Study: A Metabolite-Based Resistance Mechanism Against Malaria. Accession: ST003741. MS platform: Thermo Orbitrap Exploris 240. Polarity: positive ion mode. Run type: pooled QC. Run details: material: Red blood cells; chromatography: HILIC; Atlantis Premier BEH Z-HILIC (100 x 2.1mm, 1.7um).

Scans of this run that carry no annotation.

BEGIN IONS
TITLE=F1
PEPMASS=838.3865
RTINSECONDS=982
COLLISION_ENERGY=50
110.0711 100
120.0812 57
END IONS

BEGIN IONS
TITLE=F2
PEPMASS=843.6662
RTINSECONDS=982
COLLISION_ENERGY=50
412.2166 31
553.3114 60
649.6832 34
654.3615 83
718.3726 40
767.4418 100
768.4434 63
END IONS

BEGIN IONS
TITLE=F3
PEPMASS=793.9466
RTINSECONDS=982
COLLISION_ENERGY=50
84.0807 94
87.0837 42
110.0713 100
114.0214 43
188.9503 46
201.1635 53
372.2887 45
END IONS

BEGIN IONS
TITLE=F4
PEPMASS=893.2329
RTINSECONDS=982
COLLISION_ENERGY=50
553.3128 81
605.2950 53
654.3595 100
735.7476 54
749.4425 65
767.4455 58
END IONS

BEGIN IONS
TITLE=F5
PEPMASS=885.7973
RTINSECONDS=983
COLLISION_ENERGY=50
439.2473 100
END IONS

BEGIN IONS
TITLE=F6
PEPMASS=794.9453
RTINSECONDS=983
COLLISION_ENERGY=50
108.9279 38
110.0711 100
110.6928 34
120.4138 43
159.1674 38
311.5241 42
END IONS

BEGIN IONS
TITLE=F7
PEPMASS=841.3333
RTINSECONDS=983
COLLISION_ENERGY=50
467.1884 36
553.3094 47
637.3335 33
654.3582 93
655.3573 37
749.4474 29
767.4412 100
768.4478 44
772.4247 35
813.4152 28
END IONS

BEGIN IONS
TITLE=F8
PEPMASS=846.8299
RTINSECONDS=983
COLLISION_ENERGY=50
839.4583 100
END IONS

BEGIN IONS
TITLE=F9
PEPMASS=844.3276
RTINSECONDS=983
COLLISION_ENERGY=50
400.1646 58
654.3505 96
767.4444 100
768.4504 74
END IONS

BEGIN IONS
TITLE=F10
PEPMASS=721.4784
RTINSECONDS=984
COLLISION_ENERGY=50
648.9564 97
654.3496 92
699.6372 100
721.4797 79
END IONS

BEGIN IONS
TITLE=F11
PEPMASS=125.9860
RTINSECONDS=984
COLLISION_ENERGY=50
84.9595 95
85.0080 77
108.0447 100
END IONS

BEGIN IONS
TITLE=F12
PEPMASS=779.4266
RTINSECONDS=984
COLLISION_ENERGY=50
456.3571 100
END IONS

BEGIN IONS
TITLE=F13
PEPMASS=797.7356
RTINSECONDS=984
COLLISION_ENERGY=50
400.1639 43
467.1884 62
553.3135 71
637.3335 49
654.3640 100
655.3551 81
767.4431 86
768.4518 55
772.9231 53
794.8459 47
END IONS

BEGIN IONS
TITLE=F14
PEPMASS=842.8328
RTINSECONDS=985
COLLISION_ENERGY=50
403.8777 48
553.3137 71
608.0091 65
630.5603 45
654.3592 75
693.3933 51
726.3813 70
767.4433 100
779.4390 58
END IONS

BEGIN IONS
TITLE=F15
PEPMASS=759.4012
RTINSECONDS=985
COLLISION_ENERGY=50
467.1881 49
553.3235 42
653.3472 46
654.3611 100
757.4547 54
END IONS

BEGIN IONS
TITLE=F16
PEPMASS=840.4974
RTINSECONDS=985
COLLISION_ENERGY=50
467.1861 45
479.2688 30
546.2482 29
553.3106 41
654.3589 100
671.3641 31
749.4466 43
767.4449 50
773.4305 42
820.4841 50
END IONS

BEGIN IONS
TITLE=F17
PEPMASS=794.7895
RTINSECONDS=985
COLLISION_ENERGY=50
84.0808 96
86.0964 44
94.0546 48
110.0709 100
157.1378 43
198.0927 62
271.0222 55
460.2329 53
545.7112 51
END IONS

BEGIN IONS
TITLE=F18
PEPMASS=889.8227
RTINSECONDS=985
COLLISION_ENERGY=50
610.3272 30
654.3610 100
655.3730 30
767.4378 75
831.4528 36
END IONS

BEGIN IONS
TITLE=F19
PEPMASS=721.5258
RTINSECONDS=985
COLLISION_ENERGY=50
464.0598 100
END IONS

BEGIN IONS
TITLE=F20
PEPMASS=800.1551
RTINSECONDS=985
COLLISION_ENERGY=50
521.6074 76
654.3669 81
796.3700 100
END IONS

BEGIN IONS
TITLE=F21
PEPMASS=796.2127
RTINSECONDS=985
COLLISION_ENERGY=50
767.4499 94
782.4173 100
END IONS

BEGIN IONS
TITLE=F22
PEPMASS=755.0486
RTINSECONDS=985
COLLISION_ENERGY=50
110.0718 100
112.9669 74
577.3240 81
END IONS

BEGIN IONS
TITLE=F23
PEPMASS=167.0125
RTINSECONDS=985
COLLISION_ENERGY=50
44.9444 7
84.9595 100
94.0545 8
END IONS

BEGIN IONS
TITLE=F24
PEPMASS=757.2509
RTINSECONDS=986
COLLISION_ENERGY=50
467.1899 72
524.2486 34
538.2286 39
553.3096 56
637.3351 56
654.3613 100
655.3652 58
693.3808 41
696.3680 33
750.4351 42
END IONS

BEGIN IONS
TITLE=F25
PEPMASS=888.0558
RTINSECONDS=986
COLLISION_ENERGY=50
445.9655 99
872.8071 100
END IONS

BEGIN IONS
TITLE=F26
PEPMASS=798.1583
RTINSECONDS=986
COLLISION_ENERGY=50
480.3110 78
654.3533 100
698.0317 76
END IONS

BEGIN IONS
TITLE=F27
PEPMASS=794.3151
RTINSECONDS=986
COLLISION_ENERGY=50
84.0810 87
86.0966 48
110.0713 100
172.8204 49
663.3789 48
END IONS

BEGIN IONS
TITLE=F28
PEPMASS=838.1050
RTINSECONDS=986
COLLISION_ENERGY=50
92.3226 44
110.0708 100
120.0807 89
143.3999 56
164.4718 47
228.4226 82
264.3444 51
END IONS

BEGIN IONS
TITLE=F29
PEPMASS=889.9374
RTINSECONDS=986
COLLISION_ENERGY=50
467.1891 23
524.2491 34
553.3050 24
654.3586 74
656.3741 26
676.3804 22
767.4412 100
772.4219 24
820.4911 26
866.5125 52
END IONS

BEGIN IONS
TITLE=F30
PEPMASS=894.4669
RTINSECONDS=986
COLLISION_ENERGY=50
635.0253 60
654.3673 81
725.1202 64
767.4529 100
773.1881 53
863.4449 63
END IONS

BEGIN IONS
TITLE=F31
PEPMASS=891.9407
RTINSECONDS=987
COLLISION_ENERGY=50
514.2787 65
553.3151 77
654.3621 100
655.3594 83
767.4492 91
889.5343 97
END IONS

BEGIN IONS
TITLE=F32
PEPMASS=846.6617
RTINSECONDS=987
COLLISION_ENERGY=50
767.4304 100
844.3648 89
844.9536 91
END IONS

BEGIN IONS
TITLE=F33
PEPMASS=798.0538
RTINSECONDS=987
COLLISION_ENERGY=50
461.2558 87
664.3597 100
END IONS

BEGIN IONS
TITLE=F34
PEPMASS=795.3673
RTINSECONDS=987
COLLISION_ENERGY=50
85.1199 38
110.0714 100
306.2934 40
415.9891 36
538.5148 45
END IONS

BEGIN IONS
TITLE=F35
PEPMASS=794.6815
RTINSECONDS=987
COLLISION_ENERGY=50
84.0810 47
110.0714 100
115.8792 42
401.2588 49
490.2751 42
END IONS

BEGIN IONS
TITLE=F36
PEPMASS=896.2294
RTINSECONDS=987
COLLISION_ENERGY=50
454.2582 71
480.2986 72
767.4225 100
825.4436 84
END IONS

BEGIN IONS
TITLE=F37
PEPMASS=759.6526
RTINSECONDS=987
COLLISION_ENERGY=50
570.0334 71
637.3511 82
654.3589 100
681.7151 73
END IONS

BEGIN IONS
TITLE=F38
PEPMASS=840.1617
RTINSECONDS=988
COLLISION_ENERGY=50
430.9068 100
END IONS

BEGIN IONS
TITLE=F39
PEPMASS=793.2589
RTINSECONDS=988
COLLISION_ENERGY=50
84.0806 73
98.3002 100
128.6464 83
END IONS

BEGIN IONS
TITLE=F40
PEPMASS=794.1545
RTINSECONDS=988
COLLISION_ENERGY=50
84.0807 80
110.0712 100
137.8708 57
154.9254 48
266.7433 57
276.1942 60
395.8543 54
END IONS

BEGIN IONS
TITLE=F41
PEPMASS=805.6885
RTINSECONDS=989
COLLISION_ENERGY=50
432.9283 77
637.4737 100
END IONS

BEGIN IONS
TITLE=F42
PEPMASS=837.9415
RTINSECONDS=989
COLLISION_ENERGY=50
110.0715 100
129.1017 37
317.2265 27
621.9451 28
END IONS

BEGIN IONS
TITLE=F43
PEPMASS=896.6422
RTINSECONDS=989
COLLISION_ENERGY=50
413.7704 81
529.4387 95
767.4478 100
END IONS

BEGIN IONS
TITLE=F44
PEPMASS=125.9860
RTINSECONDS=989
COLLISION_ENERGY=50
66.1239 63
84.9596 100
99.7512 70
108.0448 71
END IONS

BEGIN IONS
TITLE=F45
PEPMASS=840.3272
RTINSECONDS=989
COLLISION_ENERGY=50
400.7798 82
404.7279 70
658.0206 100
END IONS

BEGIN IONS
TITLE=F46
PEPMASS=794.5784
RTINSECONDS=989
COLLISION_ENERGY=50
2059.0645 72
5187.8726 100
END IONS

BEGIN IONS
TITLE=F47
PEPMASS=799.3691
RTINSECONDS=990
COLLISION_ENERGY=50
553.3112 72
593.3325 38
653.3610 39
654.3624 91
751.4174 56
767.4415 100
768.4412 42
772.4258 53
END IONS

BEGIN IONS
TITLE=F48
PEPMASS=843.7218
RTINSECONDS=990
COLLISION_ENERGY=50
400.1603 43
553.3120 53
654.3576 98
750.4332 39
754.3668 35
767.4423 100
768.4472 42
772.4181 36
820.4700 45
831.1410 49
END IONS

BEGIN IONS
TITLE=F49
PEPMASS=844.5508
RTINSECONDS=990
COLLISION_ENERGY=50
442.2515 52
654.3596 65
767.4383 100
772.4261 53
END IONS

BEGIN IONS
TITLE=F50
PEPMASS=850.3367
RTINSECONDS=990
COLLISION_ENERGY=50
634.3597 40
654.3588 100
722.9595 42
767.4564 75
END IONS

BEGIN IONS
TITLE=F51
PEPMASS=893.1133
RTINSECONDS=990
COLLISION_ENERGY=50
400.1637 51
546.2603 58
553.3096 44
554.2797 38
654.3590 96
655.3601 66
751.9319 45
767.4512 100
768.4429 52
END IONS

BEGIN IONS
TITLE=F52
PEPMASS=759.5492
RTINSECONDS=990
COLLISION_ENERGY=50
415.4849 46
654.3535 100
END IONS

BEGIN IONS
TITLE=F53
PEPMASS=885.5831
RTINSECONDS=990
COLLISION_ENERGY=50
605.9481 85
803.3992 100
END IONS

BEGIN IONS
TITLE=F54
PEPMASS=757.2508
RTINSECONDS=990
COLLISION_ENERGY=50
400.1599 28
467.1882 37
538.2264 38
553.3102 39
637.3129 28
654.3604 100
655.3630 49
656.3751 30
693.3806 31
755.0513 32
END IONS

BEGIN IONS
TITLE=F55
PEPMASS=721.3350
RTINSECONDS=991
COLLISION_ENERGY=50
438.1906 84
449.0093 83
458.0840 89
507.8690 79
545.0708 100
551.0337 91
654.3650 94
654.9851 86
658.3323 93
719.7078 92
END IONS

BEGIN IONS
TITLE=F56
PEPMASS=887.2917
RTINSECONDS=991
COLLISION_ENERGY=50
110.0712 100
120.0809 40
129.1025 36
154.0626 14
END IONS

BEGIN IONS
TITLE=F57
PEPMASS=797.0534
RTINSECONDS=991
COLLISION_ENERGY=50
467.1890 43
538.2239 27
553.3112 51
654.3574 95
655.3613 30
656.3748 28
767.4413 100
768.4455 38
772.4274 29
772.9262 31
END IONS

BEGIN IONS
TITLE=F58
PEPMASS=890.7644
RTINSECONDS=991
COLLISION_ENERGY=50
467.1899 38
553.3092 47
554.2874 32
654.3571 100
656.3704 33
749.4418 35
767.4398 85
768.4478 46
820.4869 43
866.5101 46
END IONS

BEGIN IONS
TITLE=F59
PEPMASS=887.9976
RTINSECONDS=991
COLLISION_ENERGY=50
93.3131 11
110.0711 100
110.3187 13
120.0813 32
129.1027 37
140.5954 12
END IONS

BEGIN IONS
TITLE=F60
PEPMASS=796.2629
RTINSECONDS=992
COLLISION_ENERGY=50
428.1874 72
722.4402 70
767.4468 83
792.9488 100
END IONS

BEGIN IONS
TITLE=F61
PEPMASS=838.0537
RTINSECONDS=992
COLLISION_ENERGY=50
407.9393 92
499.9669 85
531.0181 87
620.4058 78
639.0974 88
667.5871 86
670.2012 81
742.9816 100
780.2850 87
782.0058 98
END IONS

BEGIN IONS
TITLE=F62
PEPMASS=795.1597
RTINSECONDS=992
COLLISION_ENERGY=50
110.0711 100
120.0808 68
177.2250 53
228.4148 60
233.3206 65
END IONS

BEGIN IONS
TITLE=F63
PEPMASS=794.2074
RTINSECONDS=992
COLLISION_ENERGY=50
84.0809 46
110.0715 100
239.8397 35
489.2873 39
END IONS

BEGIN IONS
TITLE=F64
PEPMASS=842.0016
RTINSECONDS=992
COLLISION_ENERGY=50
400.1598 39
467.1884 43
553.3135 57
637.3266 39
654.3535 98
655.3584 48
767.4409 100
768.4344 52
772.4295 46
820.4778 47
END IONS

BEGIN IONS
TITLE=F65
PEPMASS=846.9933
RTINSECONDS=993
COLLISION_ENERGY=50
411.5081 77
617.4117 69
744.6449 77
767.4398 100
END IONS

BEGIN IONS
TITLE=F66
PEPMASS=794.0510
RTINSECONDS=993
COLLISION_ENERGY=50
110.0712 100
120.0817 54
178.9203 38
435.0227 32
519.1638 40
END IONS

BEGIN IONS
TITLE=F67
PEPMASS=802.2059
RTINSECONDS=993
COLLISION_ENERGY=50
450.1646 84
767.4488 100
END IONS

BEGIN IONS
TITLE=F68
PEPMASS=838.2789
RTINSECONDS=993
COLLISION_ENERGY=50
110.0711 100
120.0807 36
136.0764 27
433.4362 22
END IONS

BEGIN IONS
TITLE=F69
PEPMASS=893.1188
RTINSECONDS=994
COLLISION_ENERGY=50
412.2226 45
451.5302 33
553.3109 42
573.3098 38
654.3594 100
767.4445 82
768.4469 76
784.4250 41
866.5082 83
END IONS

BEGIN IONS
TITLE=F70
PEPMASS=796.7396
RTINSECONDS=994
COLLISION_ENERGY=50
425.2134 30
441.1906 29
467.1880 51
528.2468 30
553.3076 63
654.3594 85
655.3640 37
693.3817 31
749.4361 36
767.4397 100
END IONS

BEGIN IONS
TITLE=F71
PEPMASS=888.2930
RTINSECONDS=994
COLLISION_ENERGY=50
110.0712 100
120.0809 56
129.1028 47
165.9522 13
END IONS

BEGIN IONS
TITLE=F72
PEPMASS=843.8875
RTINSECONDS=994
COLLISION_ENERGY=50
484.2965 26
524.2516 27
553.3127 32
596.5757 25
654.3548 100
655.3624 32
683.4008 27
749.4386 30
750.4346 26
767.4472 80
END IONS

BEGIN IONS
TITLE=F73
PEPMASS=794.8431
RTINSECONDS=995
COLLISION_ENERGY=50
84.0806 59
86.0963 45
91.8929 36
110.0713 100
235.1564 44
378.4440 42
759.3931 41
END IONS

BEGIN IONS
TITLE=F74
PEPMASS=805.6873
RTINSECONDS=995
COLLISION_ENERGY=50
983.5262 100
1129.8386 73
5208.7764 96
END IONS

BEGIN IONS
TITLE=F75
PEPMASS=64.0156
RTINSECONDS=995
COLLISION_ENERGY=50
40.8807 100
42.2505 100
44.4645 92
END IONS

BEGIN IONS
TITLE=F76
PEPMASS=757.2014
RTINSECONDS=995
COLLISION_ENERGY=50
441.1905 32
465.0937 27
538.2306 44
553.3123 43
559.8022 27
608.3754 27
654.3616 100
693.3890 40
754.2075 51
END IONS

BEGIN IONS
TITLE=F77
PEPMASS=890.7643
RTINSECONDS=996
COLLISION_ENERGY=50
467.1897 31
553.3077 42
637.3299 31
654.3568 100
749.4415 29
767.4437 84
768.4476 35
772.4234 31
820.4807 28
866.5076 42
END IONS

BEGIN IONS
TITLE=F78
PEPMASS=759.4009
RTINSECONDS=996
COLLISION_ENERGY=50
701.2040 58
759.4015 100
END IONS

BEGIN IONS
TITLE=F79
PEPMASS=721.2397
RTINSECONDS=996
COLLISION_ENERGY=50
772.9254 100
1004.2734 81
2120.1626 97
END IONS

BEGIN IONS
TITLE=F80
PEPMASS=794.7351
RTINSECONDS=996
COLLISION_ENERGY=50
94.0414 44
110.0711 100
159.1484 33
376.9196 34
END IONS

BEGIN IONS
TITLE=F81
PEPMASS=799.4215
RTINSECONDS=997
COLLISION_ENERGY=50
443.2173 44
538.2363 39
553.3047 73
637.3420 67
649.5484 45
654.3597 100
767.4548 94
END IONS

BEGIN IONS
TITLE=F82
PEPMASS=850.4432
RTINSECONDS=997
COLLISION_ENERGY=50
849.4247 89
1048.7788 91
2497.2625 100
END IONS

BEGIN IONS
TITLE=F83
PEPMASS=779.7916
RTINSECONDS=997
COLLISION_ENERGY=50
591.7919 100
END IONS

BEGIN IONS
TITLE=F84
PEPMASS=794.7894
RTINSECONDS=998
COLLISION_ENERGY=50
453.5262 100
END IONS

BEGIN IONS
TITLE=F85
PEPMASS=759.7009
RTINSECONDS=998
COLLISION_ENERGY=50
654.3589 100
691.3602 80
END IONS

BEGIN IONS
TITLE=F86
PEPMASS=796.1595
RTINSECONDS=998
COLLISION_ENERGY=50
796.0012 100
796.2760 88
END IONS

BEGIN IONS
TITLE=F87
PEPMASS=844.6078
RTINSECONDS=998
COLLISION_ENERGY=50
592.1012 60
760.9977 71
767.4518 100
END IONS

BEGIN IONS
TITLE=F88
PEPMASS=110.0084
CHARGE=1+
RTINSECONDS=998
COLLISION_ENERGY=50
41.9105 92
52.3061 100
90.3117 92
END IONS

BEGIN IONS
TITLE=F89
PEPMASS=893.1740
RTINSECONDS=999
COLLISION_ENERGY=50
467.1891 51
494.2648 41
553.3040 53
620.3309 45
654.3578 74
767.4408 100
772.9280 37
820.4847 50
824.4702 39
839.4532 43
END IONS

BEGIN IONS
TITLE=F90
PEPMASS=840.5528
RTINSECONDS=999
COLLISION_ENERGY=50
467.1892 29
471.2623 25
553.3090 45
611.3176 33
637.3364 33
654.3606 82
671.3722 31
749.4412 29
767.4474 100
837.4176 31
END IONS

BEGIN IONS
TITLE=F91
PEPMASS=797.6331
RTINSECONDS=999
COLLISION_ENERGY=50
467.1891 44
536.2694 40
553.3145 67
654.3589 100
655.3615 41
693.3932 38
693.8870 45
749.4330 51
767.4406 84
794.4835 60
END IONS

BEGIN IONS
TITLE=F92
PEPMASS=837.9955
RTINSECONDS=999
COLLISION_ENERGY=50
110.0715 100
111.9323 28
120.0807 34
129.1023 57
141.0543 28
END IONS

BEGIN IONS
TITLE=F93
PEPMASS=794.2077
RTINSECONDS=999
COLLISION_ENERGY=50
84.0807 61
90.3168 40
110.0714 100
149.2749 43
324.5099 41
END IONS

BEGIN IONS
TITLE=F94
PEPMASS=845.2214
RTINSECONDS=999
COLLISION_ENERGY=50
767.4415 100
END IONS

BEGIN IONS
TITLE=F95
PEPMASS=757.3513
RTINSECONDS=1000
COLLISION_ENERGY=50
467.1979 61
601.3347 56
637.3380 75
654.3553 100
726.3950 49
755.2474 53
END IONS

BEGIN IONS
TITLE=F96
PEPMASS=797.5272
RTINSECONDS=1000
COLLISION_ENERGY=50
467.1868 48
553.3083 64
554.2908 31
654.3633 100
655.3611 31
726.3904 31
749.4442 51
767.4413 71
768.4442 43
772.9212 34
END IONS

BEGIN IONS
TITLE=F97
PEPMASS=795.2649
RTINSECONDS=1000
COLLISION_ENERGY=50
84.0804 75
110.0711 100
459.8011 71
744.5962 69
END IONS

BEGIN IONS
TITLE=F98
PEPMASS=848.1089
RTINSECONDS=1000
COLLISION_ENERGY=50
416.4569 83
661.9260 78
793.6385 75
828.0117 100
840.9407 87
845.6044 91
END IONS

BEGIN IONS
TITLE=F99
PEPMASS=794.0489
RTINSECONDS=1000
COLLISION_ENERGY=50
84.0809 100
86.0964 83
110.0710 91
305.1445 47
END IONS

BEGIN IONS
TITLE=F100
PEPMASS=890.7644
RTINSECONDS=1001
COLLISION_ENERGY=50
467.1888 33
524.2481 32
553.3102 39
654.3552 98
655.3578 37
767.4372 100
768.4413 39
772.9282 34
820.4840 32
866.5089 41
END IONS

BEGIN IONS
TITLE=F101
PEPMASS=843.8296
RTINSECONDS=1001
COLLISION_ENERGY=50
467.1882 59
553.3101 52
654.3583 100
752.9333 54
767.4498 96
777.9349 56
840.6960 65
END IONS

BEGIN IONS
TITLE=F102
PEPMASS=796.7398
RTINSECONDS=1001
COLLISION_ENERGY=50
467.1911 35
524.2497 33
538.2266 42
553.3067 49
654.3605 90
655.3611 45
693.3859 38
749.4515 49
750.4423 41
767.4437 100
END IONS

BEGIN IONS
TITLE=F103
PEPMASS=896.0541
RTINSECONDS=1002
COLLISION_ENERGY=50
1054.5765 83
1104.9714 85
1144.6016 100
1368.3015 64
5425.7144 73
END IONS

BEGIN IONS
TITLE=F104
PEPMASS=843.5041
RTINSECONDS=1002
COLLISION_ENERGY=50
424.4179 48
555.5674 50
654.3582 100
658.3651 49
767.4370 84
768.4444 57
808.4385 54
820.4771 80
END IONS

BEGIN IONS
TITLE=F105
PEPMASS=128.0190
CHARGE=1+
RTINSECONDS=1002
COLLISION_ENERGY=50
42.1960 26
75.1141 30
82.0652 100
END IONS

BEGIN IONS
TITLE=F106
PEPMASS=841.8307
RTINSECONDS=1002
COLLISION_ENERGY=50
441.1909 37
467.1872 38
553.3115 52
621.3468 37
654.3580 91
655.3614 51
750.4388 45
767.4456 100
768.4387 45
772.4299 37
END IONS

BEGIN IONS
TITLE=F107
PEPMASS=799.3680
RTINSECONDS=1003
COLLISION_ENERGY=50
553.3058 76
654.3597 100
767.4399 57
END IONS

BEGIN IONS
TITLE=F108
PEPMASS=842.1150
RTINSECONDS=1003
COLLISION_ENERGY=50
412.2217 36
553.3085 62
637.3282 38
654.3622 100
750.4146 38
767.4442 76
768.4517 31
791.4265 31
813.4059 31
820.4882 49
END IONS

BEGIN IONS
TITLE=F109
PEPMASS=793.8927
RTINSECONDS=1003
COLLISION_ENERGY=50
84.0806 100
86.0964 55
110.0714 95
129.1022 84
END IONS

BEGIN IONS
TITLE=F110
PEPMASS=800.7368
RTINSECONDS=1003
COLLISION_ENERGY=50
542.4421 56
722.3743 63
794.7014 100
END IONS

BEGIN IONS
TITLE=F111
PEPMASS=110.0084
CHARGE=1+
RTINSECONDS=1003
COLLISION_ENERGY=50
52.9351 88
67.5541 98
79.7981 100
END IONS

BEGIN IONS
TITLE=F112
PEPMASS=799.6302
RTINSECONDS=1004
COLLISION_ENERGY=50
451.2762 47
654.3560 100
767.4476 72
END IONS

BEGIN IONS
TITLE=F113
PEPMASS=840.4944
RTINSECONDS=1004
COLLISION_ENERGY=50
412.2931 78
445.2045 67
524.2444 60
553.3005 100
654.3555 84
713.0993 64
759.9141 69
767.4479 66
772.9114 64
END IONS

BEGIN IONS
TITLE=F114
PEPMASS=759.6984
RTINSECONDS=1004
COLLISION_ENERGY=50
473.3821 100
654.3630 82
655.3560 89
END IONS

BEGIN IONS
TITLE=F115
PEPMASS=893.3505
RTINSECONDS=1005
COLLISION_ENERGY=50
400.1615 36
544.3130 28
553.3085 33
654.3654 64
676.9965 34
767.4449 100
793.4263 32
890.7609 43
END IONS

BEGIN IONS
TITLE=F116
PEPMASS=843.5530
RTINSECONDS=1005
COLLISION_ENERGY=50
425.2242 54
441.1903 50
452.7320 65
566.3150 49
654.3570 100
735.4091 47
767.4406 76
END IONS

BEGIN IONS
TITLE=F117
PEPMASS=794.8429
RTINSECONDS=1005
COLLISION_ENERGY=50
84.0807 100
94.6983 50
110.0713 70
145.3103 46
166.0008 50
166.3865 59
195.2626 59
228.4334 70
END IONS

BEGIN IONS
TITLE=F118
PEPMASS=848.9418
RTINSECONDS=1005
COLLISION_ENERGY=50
459.3684 81
655.3454 100
736.3967 91
END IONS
